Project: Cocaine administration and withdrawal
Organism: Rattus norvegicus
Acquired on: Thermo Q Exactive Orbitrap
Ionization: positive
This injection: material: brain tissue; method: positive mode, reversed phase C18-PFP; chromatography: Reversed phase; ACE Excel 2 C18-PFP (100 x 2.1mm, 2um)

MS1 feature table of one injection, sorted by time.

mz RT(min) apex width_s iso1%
376.1 6.09 3.8e4 12 -
593.3 6.09 3.1e4 11 -
682.2 6.09 3.0e4 9 -
407.0 6.09 3.0e4 6 -
808.5 6.09 2.8e4 4 -
732.4 6.09 2.8e4 2 -
714.2 6.09 2.7e4 10 -
609.3 6.10 8.4e4 15 -
664.2 6.10 8.4e4 3 67
300.7 6.10 6.0e4 3 -
658.2 6.10 6.0e4 4 60
640.1 6.10 5.9e4 13 -
692.2 6.10 5.9e4 13 60
405.0 6.10 5.6e4 3 -
404.2 6.10 5.2e4 7 -
602.4 6.10 4.2e4 14 -
402.0 6.10 4.1e4 3 -
520.4 6.10 4.1e4 6 52
494.6 6.10 4.0e4 5 -
687.9 6.10 3.9e4 4 -
695.5 6.10 3.8e4 4 -
436.8 6.10 3.8e4 7 -
612.3 6.10 3.5e4 11 -
686.5 6.10 3.5e4 5 -
409.2 6.10 3.3e4 2 -
657.2 6.10 3.1e4 4 -
519.4 6.10 2.9e4 4 -
480.2 6.10 2.7e4 4 -
920.5 6.10 5.2e4 16 84
641.2 6.10 5.1e4 11 -
494.1 6.10 3.0e4 5 -
877.6 6.10 2.8e4 10 72
847.5 6.12 4.4e4 10 61
338.4 6.13 1.0e5 3 33
607.6 6.13 7.4e4 8 -
669.2 6.13 4.8e4 14 -
606.4 6.13 4.3e4 17 -
636.3 6.13 4.4e4 7 -
354.8 6.13 3.4e4 4 -
320.2 6.13 2.8e4 7 -
684.2 6.16 3.0e4 7 -
610.3 6.17 8.1e4 17 -
668.1 6.18 1.1e5 12 -
691.2 6.18 1.1e5 13 -
605.4 6.18 3.2e4 19 -
402.0 6.18 3.0e4 8 -
484.1 6.19 4.0e4 5 50
314.4 6.20 9.2e4 8 -
141.2 6.20 8.2e4 9 -
664.0 6.20 3.9e4 7 -
369.4 6.20 1.1e5 13 -
282.0 6.20 1.0e5 3 -
254.8 6.21 8.4e4 6 -
614.3 6.21 3.2e4 15 -
212.1 6.21 3.0e4 4 -
274.1 6.22 5.0e4 6 -
388.2 6.22 2.8e4 9 -
689.5 6.23 9.7e4 6 -
423.2 6.23 5.1e4 2 -
234.0 6.23 5.0e4 22 -
301.0 6.23 4.6e4 9 -
285.9 6.23 3.7e4 14 -
368.7 6.23 3.7e4 7 -
253.0 6.23 3.3e4 12 -
267.0 6.23 3.1e4 9 -
252.1 6.23 3.1e4 11 -
260.1 6.23 2.9e4 8 -
233.0 6.23 2.8e4 10 -
101.2 6.24 1.0e5 3 -
105.1 6.24 7.4e4 3 -
300.7 6.24 6.0e4 7 -
279.0 6.24 3.7e4 20 -
332.8 6.24 3.2e4 4 -
88.2 6.24 2.8e4 5 -
266.0 6.25 3.3e4 9 -
318.8 6.25 3.1e4 7 -
320.6 6.25 3.1e4 3 -
318.0 6.25 2.9e4 12 -
328.1 6.25 2.8e4 3 -
254.1 6.25 4.2e4 7 -
306.8 6.25 3.9e4 4 -
219.0 6.25 3.7e4 10 -
298.9 6.25 3.6e4 3 -
277.0 6.25 3.6e4 5 -
291.0 6.25 3.0e4 5 -
377.1 6.25 2.7e4 13 -
172.2 6.26 1.1e5 4 -
174.2 6.26 7.1e4 4 -
334.8 6.26 3.3e4 3 -
218.1 6.26 3.1e4 30 -
307.9 6.26 3.0e4 7 -
450.2 6.26 3.0e4 9 -
301.8 6.26 2.9e4 9 -
305.9 6.26 2.8e4 6 -
303.9 6.27 3.7e4 6 -
216.2 6.27 3.5e4 8 -
128.2 6.27 2.8e4 12 -
220.1 6.28 4.4e4 14 -
223.1 6.28 4.3e4 46 -
281.1 6.28 3.8e4 13 -
